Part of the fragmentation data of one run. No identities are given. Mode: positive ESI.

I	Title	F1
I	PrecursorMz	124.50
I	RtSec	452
m/z;abundance
58.064;631
59.048;306
59.072;162
65.038;174
73.063;293
77.038;218
79.054;183
106.065;108
118.085;1000
121.029;158

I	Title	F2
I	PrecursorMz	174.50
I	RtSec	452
m/z;abundance
73.066;255
77.039;405
105.034;1000
135.046;211
135.102;198
149.025;529
157.096;213
158.097;245
162.113;524
163.042;204

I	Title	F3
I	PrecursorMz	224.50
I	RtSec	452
m/z;abundance
119.085;185
129.065;192
134.062;651
149.025;772
165.055;265
177.127;198
188.070;279
203.057;347
205.158;1000
220.177;276

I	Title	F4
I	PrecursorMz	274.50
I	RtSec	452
m/z;abundance
84.045;53
91.054;45
129.068;36
130.051;209
136.077;42
149.024;1000
150.028;109
205.088;57
265.120;57
267.185;44

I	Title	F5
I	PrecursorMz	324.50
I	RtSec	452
m/z;abundance
133.086;840
162.089;504
177.109;486
267.170;479
303.076;1000
303.140;527
304.205;554
305.146;542
319.122;471
321.123;850

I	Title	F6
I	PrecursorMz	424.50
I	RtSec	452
m/z;abundance
89.061;292
133.087;592
177.114;320
221.141;122
371.230;90
409.188;222
411.217;125
415.256;1000
416.262;462
417.263;124

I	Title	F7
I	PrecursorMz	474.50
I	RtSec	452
m/z;abundance
133.086;47
341.018;54
445.120;50
453.208;1000
454.214;363
455.242;544
456.248;193
457.255;54
469.224;47
472.274;231

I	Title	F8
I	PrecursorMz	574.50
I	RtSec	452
m/z;abundance
552.326;441
553.232;491
555.224;546
556.347;950
557.249;835
561.312;1000
564.313;435
569.222;428
571.235;505
572.343;477

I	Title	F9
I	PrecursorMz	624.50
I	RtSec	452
m/z;abundance
355.071;482
605.338;665
608.333;582
610.186;761
611.191;479
612.318;1000
613.240;764
613.325;468
619.319;685
622.359;873

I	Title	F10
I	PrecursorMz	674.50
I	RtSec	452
m/z;abundance
652.357;613
653.390;251
655.279;268
657.275;1000
659.288;344
666.374;373
668.353;655
670.377;249
671.254;485
671.360;274

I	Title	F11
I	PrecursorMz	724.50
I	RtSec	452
m/z;abundance
685.431;540
697.429;290
701.294;280
703.305;221
705.396;202
706.398;222
707.407;1000
708.410;421
709.424;406
721.373;323

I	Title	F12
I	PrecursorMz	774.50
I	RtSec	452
m/z;abundance
727.436;204
750.422;248
751.422;338
753.400;660
754.403;359
765.397;893
766.397;486
767.428;1000
768.430;602
769.418;210

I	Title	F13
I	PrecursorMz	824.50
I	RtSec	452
m/z;abundance
753.460;670
794.487;625
801.327;626
803.361;649
806.437;759
808.421;649
809.410;1000
810.440;738
816.475;741
818.315;567

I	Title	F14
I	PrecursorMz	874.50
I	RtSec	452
m/z;abundance
838.503;180
839.512;92
850.473;105
854.508;149
855.511;120
860.493;1000
861.491;508
862.500;275
864.480;220
865.485;88

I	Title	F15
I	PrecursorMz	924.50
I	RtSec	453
m/z;abundance
905.510;630
906.493;633
907.513;341
908.308;328
908.492;1000
909.492;591
910.460;527
918.451;356
919.543;343
922.055;317

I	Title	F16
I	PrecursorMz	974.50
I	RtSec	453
m/z;abundance
949.602;121
953.856;155
954.193;132
954.554;96
959.537;218
961.517;298
965.575;89
966.600;112
971.554;1000
972.563;675

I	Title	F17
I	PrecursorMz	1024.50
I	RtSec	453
m/z;abundance
1000.594;217
1001.578;316
1002.507;317
1003.529;328
1003.588;228
1004.531;188
1005.558;1000
1006.532;787
1007.541;378
1022.885;199

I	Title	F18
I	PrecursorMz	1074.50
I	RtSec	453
m/z;abundance
1049.584;459
1051.546;613
1055.543;1000
1056.609;542
1059.113;692
1059.554;615
1070.299;619
1070.603;696
1071.568;619
1072.596;543

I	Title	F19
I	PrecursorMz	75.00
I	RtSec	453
m/z;abundance
53.039;60
55.055;57
56.050;57
59.050;1000
60.048;158
60.083;68
61.030;133
69.047;173
70.065;59
72.080;56

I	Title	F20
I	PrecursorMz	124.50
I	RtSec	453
m/z;abundance
58.066;690
59.050;576
59.073;216
65.039;188
73.066;289
77.039;322
91.054;152
118.086;1000
119.090;141
121.029;162

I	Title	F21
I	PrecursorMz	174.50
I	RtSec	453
m/z;abundance
77.039;496
84.960;174
91.054;169
105.035;1000
105.070;146
107.048;146
135.047;196
135.105;149
149.023;350
162.113;442

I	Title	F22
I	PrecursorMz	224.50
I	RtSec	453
m/z;abundance
91.054;252
93.071;256
134.060;945
149.023;951
159.065;351
165.054;280
177.057;318
205.157;1000
207.169;267
220.183;313

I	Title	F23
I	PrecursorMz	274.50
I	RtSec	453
m/z;abundance
84.043;32
91.053;41
121.029;48
129.066;33
130.050;182
149.024;1000
150.027;143
191.104;36
205.087;78
265.122;70

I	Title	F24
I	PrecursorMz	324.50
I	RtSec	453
m/z;abundance
89.058;481
133.085;715
301.143;470
303.075;1000
303.139;460
304.198;462
305.150;581
305.207;524
307.194;646
322.217;731

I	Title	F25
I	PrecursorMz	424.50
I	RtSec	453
m/z;abundance
89.060;343
133.087;775
177.114;455
221.140;150
327.205;121
371.229;132
409.185;187
415.255;1000
416.261;564
417.260;172

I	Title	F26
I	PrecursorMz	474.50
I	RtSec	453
m/z;abundance
133.086;46
341.017;39
453.210;1000
454.215;337
455.242;434
456.251;142
457.245;47
460.315;38
469.224;33
472.279;167

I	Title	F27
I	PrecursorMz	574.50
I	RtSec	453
m/z;abundance
552.318;429
553.219;822
555.226;595
556.349;663
557.264;1000
561.303;887
562.311;539
568.295;382
569.219;534
572.332;405

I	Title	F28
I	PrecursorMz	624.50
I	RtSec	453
m/z;abundance
355.070;365
605.338;774
606.319;381
608.341;427
610.183;582
611.182;343
612.318;1000
613.314;460
619.305;530
622.352;886

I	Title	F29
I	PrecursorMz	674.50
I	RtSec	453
m/z;abundance
652.351;444
654.339;536
655.303;263
657.270;1000
659.278;454
664.360;360
666.364;384
667.422;394
668.374;617
670.366;359

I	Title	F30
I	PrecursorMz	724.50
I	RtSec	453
m/z;abundance
685.428;791
686.424;448
697.421;365
703.309;354
705.391;312
707.407;1000
708.409;448
709.420;433
710.404;401
712.353;290

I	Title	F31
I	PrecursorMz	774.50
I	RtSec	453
m/z;abundance
727.440;312
728.447;251
743.434;233
751.409;391
753.400;558
754.413;434
765.401;983
766.404;387
767.424;1000
768.433;567

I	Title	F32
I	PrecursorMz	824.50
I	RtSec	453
m/z;abundance
794.481;638
795.483;421
796.486;456
803.339;723
804.467;459
807.394;457
808.500;473
812.437;498
816.462;1000
820.484;574

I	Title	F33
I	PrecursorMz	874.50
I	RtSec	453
m/z;abundance
838.506;468
839.518;297
850.473;123
854.503;219
855.521;154
860.488;1000
861.488;561
862.493;254
864.477;185
865.469;98

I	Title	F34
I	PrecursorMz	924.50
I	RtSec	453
m/z;abundance
900.438;396
904.458;624
905.486;1000
906.464;662
908.503;978
909.488;531
910.475;628
918.489;544
920.471;668
922.516;629

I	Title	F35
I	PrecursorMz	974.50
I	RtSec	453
m/z;abundance
949.565;229
950.569;239
953.517;365
953.854;304
954.189;304
954.510;260
959.561;280
961.518;311
971.556;1000
972.549;739

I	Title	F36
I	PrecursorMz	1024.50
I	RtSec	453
m/z;abundance
1003.556;385
1004.546;469
1005.549;1000
1006.545;727
1007.537;220
1008.524;311
1019.567;272
1020.568;221
1021.572;197
1022.550;213

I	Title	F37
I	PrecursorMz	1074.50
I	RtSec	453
m/z;abundance
1043.262;319
1053.560;590
1056.308;647
1057.441;589
1058.625;322
1060.617;406
1061.524;322
1062.646;322
1070.636;1000
1072.584;297

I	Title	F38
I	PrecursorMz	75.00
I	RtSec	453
m/z;abundance
53.001;72
55.053;69
58.876;52
59.048;1000
60.050;125
60.080;52
61.033;186
69.043;289
70.064;61
72.078;66

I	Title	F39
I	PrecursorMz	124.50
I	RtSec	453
m/z;abundance
58.066;1000
59.050;352
59.074;265
65.039;209
70.065;161
72.082;166
73.065;381
77.038;281
91.055;186
118.087;900

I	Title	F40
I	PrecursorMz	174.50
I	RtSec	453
m/z;abundance
73.066;234
77.039;233
85.029;178
105.035;1000
135.045;197
135.102;221
149.024;614
157.097;253
162.113;410
163.038;177

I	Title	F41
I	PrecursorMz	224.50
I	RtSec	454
m/z;abundance
69.070;247
93.069;274
129.068;229
134.059;465
149.022;879
159.064;247
165.053;305
177.126;260
205.157;1000
222.114;268

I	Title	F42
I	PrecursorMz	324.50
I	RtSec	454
m/z;abundance
133.087;989
279.133;536
297.189;604
301.138;915
303.079;935
305.159;903
315.230;569
319.129;516
321.147;722
322.218;1000

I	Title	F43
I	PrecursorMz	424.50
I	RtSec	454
m/z;abundance
89.059;251
133.085;546
177.111;349
221.137;162
327.200;118
371.226;148
409.183;125
415.252;879
416.258;1000
417.259;170

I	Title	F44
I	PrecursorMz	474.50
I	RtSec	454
m/z;abundance
133.087;32
341.015;27
445.120;36
453.209;1000
454.214;429
455.239;408
456.250;121
457.242;37
467.190;30
472.275;130

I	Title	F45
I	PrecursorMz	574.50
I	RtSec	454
m/z;abundance
133.085;418
471.297;483
553.225;632
556.347;1000
557.256;672
557.341;732
561.315;588
569.281;518
570.362;704
571.239;704

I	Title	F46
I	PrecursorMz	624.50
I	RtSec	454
m/z;abundance
355.073;341
605.334;611
608.347;344
610.182;543
611.184;397
612.320;1000
613.240;542
613.319;355
619.317;418
622.356;699

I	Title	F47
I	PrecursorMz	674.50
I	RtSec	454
m/z;abundance
652.346;637
653.390;292
654.328;409
657.271;1000
658.278;292
659.279;379
666.374;390
668.349;490
671.277;448
672.359;236

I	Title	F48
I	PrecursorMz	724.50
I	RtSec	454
m/z;abundance
685.428;375
686.430;240
697.427;182
701.296;240
703.291;218
707.413;1000
708.416;385
709.425;298
712.364;248
721.379;240

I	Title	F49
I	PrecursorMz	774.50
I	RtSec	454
m/z;abundance
727.437;459
743.438;287
753.399;528
754.407;282
757.450;242
765.399;1000
766.400;348
767.431;952
768.422;518
770.388;239

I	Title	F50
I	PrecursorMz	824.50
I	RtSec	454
m/z;abundance
794.478;559
805.363;523
806.471;538
808.502;1000
809.445;450
810.476;676
814.388;452
816.450;1000
819.336;427
820.495;579

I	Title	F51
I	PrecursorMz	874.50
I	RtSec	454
m/z;abundance
838.505;253
839.510;111
854.509;200
855.502;141
860.501;1000
861.497;558
862.499;296
864.481;150
865.495;126
866.463;95

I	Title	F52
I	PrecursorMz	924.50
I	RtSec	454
m/z;abundance
904.445;344
904.945;346
905.487;1000
906.462;309
908.262;297
908.487;930
909.482;595
910.416;546
914.421;336
914.472;395

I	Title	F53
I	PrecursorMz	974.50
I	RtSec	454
m/z;abundance
953.514;330
953.859;392
954.177;354
954.518;355
954.849;246
959.539;154
960.555;151
961.513;216
971.552;1000
972.555;570

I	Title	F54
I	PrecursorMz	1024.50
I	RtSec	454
m/z;abundance
1000.607;417
1001.566;286
1003.568;837
1004.576;331
1005.545;1000
1006.556;716
1007.567;174
1016.591;209
1019.554;351
1021.560;175

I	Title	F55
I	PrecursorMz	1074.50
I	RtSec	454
m/z;abundance
1052.496;486
1053.854;428
1056.614;1000
1063.429;732
1063.798;430
1068.441;540
1069.418;486
1070.643;653
1071.243;486
1071.629;486

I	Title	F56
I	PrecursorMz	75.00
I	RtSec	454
m/z;abundance
53.002;135
53.038;68
56.050;102
59.049;1000
60.078;72
61.029;76
61.042;83
69.044;185
70.064;74
71.065;79

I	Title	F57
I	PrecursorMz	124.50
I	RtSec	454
m/z;abundance
58.066;680
59.049;324
59.072;190
65.039;168
72.082;169
73.064;336
77.038;191
91.055;218
118.086;1000
121.032;168

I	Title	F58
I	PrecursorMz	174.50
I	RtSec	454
m/z;abundance
59.049;265
73.064;362
77.038;347
103.039;241
105.032;1000
133.066;230
135.043;296
149.023;658
162.113;806
163.043;302

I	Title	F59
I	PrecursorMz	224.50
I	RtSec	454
m/z;abundance
134.060;450
149.024;849
159.066;267
165.059;281
181.097;224
188.073;215
203.053;221
205.160;1000
206.162;226
220.183;376

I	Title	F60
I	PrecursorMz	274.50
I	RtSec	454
m/z;abundance
84.043;43
91.054;32
121.029;60
130.051;147
149.024;1000
150.027;133
201.045;29
205.086;62
221.104;28
265.118;55

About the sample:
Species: Homo sapiens
Mass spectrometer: TripleTOF 5600+
This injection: method: SWATH positive mode; material: serum; clinical group: NASH with hepatocellular carcinoma
Project: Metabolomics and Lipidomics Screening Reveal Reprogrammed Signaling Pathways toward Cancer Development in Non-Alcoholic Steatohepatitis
